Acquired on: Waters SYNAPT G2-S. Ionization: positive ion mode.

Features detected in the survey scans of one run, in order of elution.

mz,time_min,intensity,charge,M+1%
497.303,3.47,4.4e3,-,-
515.312,3.47,2.6e3,-,-
131.002,3.47,2.5e3,-,-
191.023,3.47,2.5e3,-,-
450.265,3.47,2.5e3,-,-
125.000,3.47,2.3e3,-,-
581.281,3.47,1.6e3,-,-
532.315,3.47,1.2e3,-,-
440.336,3.53,6.8e3,1,31
590.193,3.53,3.9e3,1,39
508.337,3.53,3.0e3,-,-
139.051,3.53,1.5e3,-,-
510.389,3.53,1.4e3,-,-
598.305,3.53,1.1e3,-,-
308.186,3.53,9.2e2,-,-
599.437,3.59,4.1e3,-,-
508.373,3.59,2.8e3,-,-
335.236,3.59,2.3e3,-,-
314.232,3.59,1.4e3,-,-
632.230,3.59,9.2e2,-,-
416.335,3.67,6.4e3,1,25
592.253,3.67,2.9e3,-,-
191.049,3.67,2.1e3,-,-
530.303,3.67,1.6e3,-,-
594.285,3.67,1.4e3,-,-
524.269,3.67,1.4e3,-,-
688.197,3.67,1.4e3,-,-
631.111,3.67,1.3e3,-,-
187.087,3.67,1.3e3,-,-
158.118,3.67,9.9e2,-,-
482.359,3.73,5.8e3,1,29
627.532,3.73,5.1e3,1,42
414.320,3.73,3.4e3,1,44
332.243,3.73,2.5e3,-,-
625.515,3.73,2.4e3,-,-
781.562,3.73,1.6e3,-,-
651.532,3.73,1.5e3,-,-
372.309,3.73,1.3e3,-,-
396.309,3.73,8.5e2,-,-
385.273,3.82,4.3e3,-,-
508.280,3.82,4.0e3,-,-
548.272,3.82,3.6e3,-,-
468.306,3.82,3.6e3,-,-
245.149,3.82,2.1e3,-,-
598.294,3.82,2.0e3,-,-
612.297,3.82,1.9e3,-,-
520.307,3.82,1.7e3,-,-
167.118,3.82,1.4e3,-,-
484.281,3.88,5.5e3,-,-
464.312,3.88,5.0e3,1,38
213.123,3.88,4.1e3,-,-
599.500,3.88,3.8e3,1,34
623.501,3.88,2.7e3,-,-
779.147,3.88,2.6e3,-,-
340.292,3.88,1.3e3,-,-
362.277,3.88,1.3e3,-,-
412.305,3.88,1.2e3,-,-
524.273,3.96,4.4e3,1,44
578.203,3.96,4.3e3,1,28
462.297,3.96,3.3e3,-,-
388.304,3.96,3.0e3,-,-
818.505,4.02,5.3e3,1,45
500.276,4.02,5.3e3,1,39
822.530,4.02,5.1e3,1,37
558.234,4.02,5.0e3,-,-
556.217,4.02,4.0e3,-,-
556.280,4.02,3.9e3,1,49
538.230,4.02,3.0e3,-,-
506.263,4.02,2.8e3,-,-
562.228,4.02,2.8e3,-,-
824.559,4.02,2.5e3,-,-
460.281,4.02,2.4e3,-,-
848.550,4.02,2.3e3,-,-
586.296,4.02,1.9e3,-,-
586.229,4.02,1.7e3,-,-
538.239,4.02,1.6e3,-,-
831.678,4.02,1.5e3,-,-
504.254,4.02,1.3e3,-,-
650.251,4.02,1.3e3,-,-
591.364,4.02,1.2e3,-,-
514.229,4.08,6.9e3,-,-
516.246,4.08,6.2e3,-,-
501.235,4.08,6.1e3,-,-
485.263,4.08,6.0e3,1,27
828.549,4.08,5.9e3,1,54
527.092,4.08,5.2e3,-,-
267.058,4.08,5.0e3,-,-
343.044,4.08,4.5e3,-,-
320.988,4.08,4.3e3,-,-
794.507,4.08,4.3e3,1,48
431.275,4.08,4.2e3,-,-
546.290,4.08,4.1e3,-,-
771.161,4.08,3.8e3,-,-
708.126,4.08,3.5e3,-,-
588.340,4.08,3.4e3,-,-
602.202,4.08,3.4e3,-,-
502.348,4.08,3.2e3,-,-
724.097,4.08,2.8e3,-,-
554.202,4.08,2.7e3,-,-
842.507,4.08,2.5e3,-,-
521.286,4.08,2.1e3,-,-
824.546,4.08,2.1e3,-,-
288.216,4.08,2.1e3,-,-
540.304,4.08,2.0e3,-,-
177.033,4.08,1.9e3,-,-
632.239,4.08,1.9e3,-,-
572.364,4.08,1.9e3,-,-
550.337,4.08,1.6e3,-,-
465.261,4.08,1.6e3,-,-
843.675,4.08,1.5e3,-,-
515.536,4.08,1.3e3,-,-
616.254,4.08,1.2e3,-,-
742.069,4.08,1.1e3,-,-
523.220,4.17,6.1e3,-,-
507.247,4.17,5.4e3,-,-
305.014,4.17,4.8e3,-,-
595.210,4.17,4.5e3,1,37
280.094,4.17,4.4e3,-,-
296.063,4.17,3.9e3,-,-
289.040,4.17,3.2e3,-,-
532.335,4.17,3.0e3,-,-
726.096,4.17,2.9e3,-,-
710.122,4.17,2.2e3,-,-
327.067,4.17,2.1e3,-,-
220.133,4.17,1.9e3,-,-
845.692,4.17,1.8e3,-,-
750.559,4.17,1.6e3,-,-
452.276,4.17,1.3e3,-,-
125.071,4.23,6.2e3,-,-
166.073,4.23,2.7e3,-,-
563.223,4.23,2.5e3,-,-
549.310,4.23,2.5e3,-,-
563.212,4.23,2.0e3,-,-
728.094,4.23,1.6e3,-,-
786.591,4.23,1.5e3,-,-
568.261,4.23,1.4e3,-,-
385.172,4.23,1.4e3,-,-
483.274,4.23,1.4e3,-,-
587.291,4.23,1.2e3,-,-
740.074,4.23,1.0e3,-,-
254.117,4.31,3.0e3,-,-
552.273,4.31,2.8e3,-,-
518.230,4.31,1.8e3,-,-
339.259,4.31,1.5e3,-,-
352.157,4.31,1.3e3,-,-
320.245,4.37,2.4e3,-,-
354.174,4.37,1.6e3,-,-
420.220,4.37,1.4e3,-,-
293.225,4.37,1.2e3,-,-
213.163,4.37,1.1e3,-,-
360.274,4.45,3.4e3,-,-
169.099,4.45,1.8e3,-,-
701.408,4.45,1.5e3,-,-
165.069,4.45,1.4e3,-,-
137.271,4.45,1.4e3,-,-
137.249,4.45,1.3e3,-,-
157.101,4.45,1.1e3,-,-
128.063,4.45,1.0e3,-,-
235.014,4.52,5.4e3,-,-
311.031,4.52,3.3e3,-,-
198.968,4.52,2.3e3,-,-
137.323,4.52,1.9e3,-,-
219.036,4.52,1.8e3,-,-
137.346,4.52,1.8e3,-,-
836.540,4.52,1.6e3,-,-
483.281,4.52,1.3e3,-,-
366.171,4.52,1.2e3,-,-
602.264,4.58,5.4e3,1,20
137.126,4.58,3.3e3,-,-
637.249,4.58,2.5e3,-,-
705.129,4.58,2.5e3,1,47
137.298,4.58,2.0e3,-,-
135.067,4.58,1.9e3,-,-
137.220,4.58,1.9e3,-,-
690.280,4.58,1.8e3,-,-
731.134,4.58,1.2e3,-,-
547.186,4.66,5.4e3,1,29
212.958,4.66,2.6e3,-,-
137.303,4.66,2.0e3,-,-
274.202,4.66,1.7e3,-,-
548.276,4.66,1.6e3,-,-
181.010,4.66,1.4e3,-,-
681.238,4.66,9.3e2,-,-
349.182,4.66,7.0e2,-,-
309.048,4.72,5.2e3,-,-
381.251,4.72,4.0e3,-,-
586.267,4.72,3.2e3,-,-
293.073,4.72,3.1e3,-,-
271.092,4.72,2.2e3,-,-
122.024,4.72,2.2e3,-,-
116.108,4.72,1.6e3,-,-
531.191,4.72,1.4e3,-,-
368.424,4.72,1.2e3,-,-
550.288,4.72,9.5e2,-,-
479.263,4.72,7.4e2,-,-
291.048,4.80,2.0e3,-,-
460.281,4.80,1.5e3,-,-
677.242,4.80,1.3e3,-,-
175.002,4.80,1.2e3,-,-
623.498,4.80,9.1e2,-,-
538.235,4.80,8.4e2,-,-
528.309,4.80,8.1e2,-,-
261.130,4.80,7.1e2,-,-
213.124,4.86,6.8e3,-,-
458.471,4.86,2.8e3,-,-
581.302,4.86,2.2e3,-,-
201.124,4.86,1.6e3,-,-
212.237,4.86,1.3e3,-,-
386.277,4.86,1.3e3,-,-
388.305,4.86,9.5e2,-,-
641.295,4.86,7.8e2,-,-
761.218,4.94,5.1e3,-,-
176.128,4.94,2.5e3,-,-
228.102,4.94,2.0e3,-,-
594.284,4.94,1.9e3,-,-
371.326,4.94,1.4e3,-,-
652.413,4.94,1.1e3,-,-
268.263,5.00,5.2e3,1,23
564.309,5.00,4.3e3,-,-
155.082,5.00,3.1e3,-,-
343.296,5.00,2.4e3,-,-
496.272,5.00,1.9e3,-,-
306.306,5.00,9.6e2,-,-
431.275,5.06,5.9e3,-,-
391.283,5.06,3.6e3,-,-
447.250,5.06,2.9e3,-,-
563.263,5.06,2.9e3,-,-
196.113,5.06,2.2e3,-,-
632.401,5.06,2.1e3,-,-
206.117,5.06,1.5e3,-,-
115.055,5.06,1.2e3,-,-
243.944,5.06,1.2e3,-,-
112.896,5.06,1.1e3,-,-
173.071,5.15,6.5e3,-,-
835.235,5.15,3.8e3,1,69
139.098,5.15,2.6e3,-,-
786.601,5.15,2.5e3,1,66
113.035,5.15,2.4e3,-,-
336.070,5.15,2.4e3,-,-
149.046,5.15,2.2e3,-,-
297.217,5.15,1.7e3,-,-
632.268,5.15,1.5e3,-,-
631.346,5.15,1.5e3,-,-
135.030,5.15,1.4e3,-,-
132.081,5.15,1.4e3,-,-
780.551,5.15,1.4e3,-,-
508.337,5.15,1.2e3,-,-
511.357,5.15,1.2e3,-,-
359.257,5.15,9.2e2,-,-
283.173,5.15,8.5e2,-,-
195.113,5.21,6.7e3,-,-
209.153,5.21,5.5e3,-,-
297.123,5.21,5.0e3,-,-
315.133,5.21,5.0e3,-,-
759.570,5.21,4.8e3,1,69
807.571,5.21,2.8e3,-,-
783.570,5.21,2.8e3,1,72
353.246,5.21,2.6e3,-,-
310.201,5.21,2.6e3,-,-
324.325,5.21,2.6e3,-,-
314.150,5.21,2.4e3,-,-
578.288,5.21,2.2e3,-,-
574.349,5.21,2.0e3,-,-
186.106,5.21,2.0e3,-,-
429.088,5.21,1.9e3,-,-
612.294,5.21,1.7e3,-,-
486.313,5.21,1.7e3,-,-
252.171,5.21,1.6e3,-,-
248.150,5.21,1.6e3,-,-
201.112,5.21,1.6e3,-,-
226.144,5.21,1.5e3,-,-
230.096,5.21,1.5e3,-,-
548.314,5.21,1.4e3,-,-
614.306,5.21,1.3e3,-,-
285.334,5.21,1.1e3,-,-
810.597,5.21,1.1e3,-,-
399.357,5.21,9.9e2,-,-
185.076,5.21,9.6e2,-,-
133.065,5.21,9.4e2,-,-
480.337,5.21,9.2e2,-,-
112.051,5.21,8.8e2,-,-
309.186,5.21,8.4e2,-,-
399.126,5.29,5.6e3,-,-
169.134,5.29,3.3e3,-,-
530.302,5.29,2.9e3,-,-
296.294,5.29,2.8e3,-,-
334.085,5.29,2.5e3,-,-
393.158,5.29,2.3e3,-,-
401.167,5.29,2.1e3,-,-
516.288,5.29,1.9e3,-,-
291.162,5.29,1.6e3,-,-
356.070,5.29,1.5e3,-,-
664.454,5.29,1.5e3,-,-
341.017,5.29,1.5e3,-,-
503.300,5.29,1.4e3,-,-
311.235,5.29,1.4e3,-,-
294.206,5.29,1.3e3,-,-
482.268,5.29,1.2e3,-,-
119.087,5.29,1.2e3,-,-
204.113,5.29,1.0e3,-,-
184.170,5.29,1.0e3,-,-
225.162,5.29,1.0e3,-,-
528.331,5.29,9.7e2,-,-
145.101,5.29,9.4e2,-,-
388.393,5.29,9.1e2,-,-
414.283,5.29,7.7e2,-,-
721.503,5.35,6.7e3,1,62
552.270,5.35,6.3e3,1,30
203.150,5.35,3.4e3,-,-
532.279,5.35,3.2e3,-,-
844.524,5.35,2.9e3,-,-
592.260,5.35,2.5e3,-,-
762.216,5.35,2.3e3,-,-
343.293,5.35,2.1e3,-,-
221.139,5.35,9.9e2,-,-
249.134,5.43,6.1e3,-,-
796.522,5.43,5.1e3,-,-
564.268,5.43,5.1e3,-,-
608.237,5.43,4.4e3,1,35
211.107,5.43,3.9e3,-,-
688.345,5.43,3.8e3,1,41
555.169,5.43,3.8e3,-,-
416.300,5.43,3.5e3,-,-
106.050,5.43,3.4e3,-,-
330.226,5.43,3.3e3,-,-
381.250,5.43,3.3e3,-,-
193.097,5.43,2.4e3,-,-
602.265,5.43,1.8e3,-,-
348.325,5.43,1.2e3,-,-
177.113,5.43,1.0e3,-,-
602.282,5.43,8.4e2,-,-
835.594,5.43,8.2e2,-,-
528.271,5.49,5.2e3,-,-
584.236,5.49,4.6e3,-,-
230.248,5.49,3.7e3,1,18
664.343,5.49,3.5e3,-,-
568.263,5.49,3.3e3,-,-
441.239,5.49,3.1e3,-,-
644.374,5.49,2.9e3,1,52
308.185,5.49,2.1e3,-,-
258.169,5.49,1.8e3,-,-
151.087,5.49,1.5e3,-,-
293.223,5.49,1.2e3,-,-
184.181,5.49,1.2e3,-,-
402.357,5.49,1.0e3,-,-
539.277,5.49,9.3e2,-,-
547.329,5.55,3.8e3,-,-
314.090,5.55,3.3e3,-,-
627.290,5.55,3.3e3,-,-
258.279,5.55,2.6e3,-,-
318.226,5.55,2.4e3,-,-
642.363,5.55,2.3e3,-,-
524.299,5.55,1.6e3,-,-
629.306,5.55,1.3e3,-,-
688.198,5.55,1.3e3,-,-
430.387,5.55,1.0e3,-,-
677.245,5.64,6.3e3,1,29
616.343,5.64,5.7e3,1,36
697.212,5.64,4.8e3,-,-
287.236,5.64,4.2e3,-,-
681.238,5.64,4.0e3,-,-
421.270,5.64,4.0e3,-,-
363.287,5.64,3.9e3,-,-
544.264,5.64,3.1e3,-,-
751.230,5.64,2.9e3,1,47
429.321,5.64,2.1e3,-,-
601.332,5.64,1.7e3,-,-
640.341,5.64,1.7e3,-,-
181.170,5.64,1.6e3,-,-
612.185,5.64,1.5e3,-,-
135.092,5.64,1.5e3,-,-
598.331,5.64,1.2e3,-,-
530.305,5.64,1.2e3,-,-
172.059,5.64,1.2e3,-,-
459.474,5.64,1.1e3,-,-
194.118,5.64,1.0e3,-,-
209.201,5.64,8.2e2,-,-
245.227,5.64,6.9e2,-,-
195.185,5.64,6.7e2,-,-
286.310,5.64,5.9e2,-,-
173.092,5.70,4.0e3,-,-
317.063,5.70,3.8e3,-,-
155.011,5.70,3.2e3,-,-
374.252,5.70,3.1e3,-,-
298.176,5.70,1.5e3,-,-
522.279,5.70,1.4e3,-,-
442.243,5.70,1.3e3,-,-
633.354,5.70,1.2e3,-,-
224.128,5.70,1.2e3,-,-
432.281,5.70,1.1e3,-,-
170.165,5.70,1.1e3,-,-
212.201,5.70,8.8e2,-,-
197.129,5.70,7.8e2,-,-
273.167,5.70,7.8e2,-,-
206.118,5.70,7.7e2,-,-
637.270,5.78,5.0e3,-,-
125.108,5.78,3.2e3,-,-
323.196,5.78,2.3e3,-,-
499.285,5.78,2.1e3,-,-
256.097,5.78,1.3e3,-,-
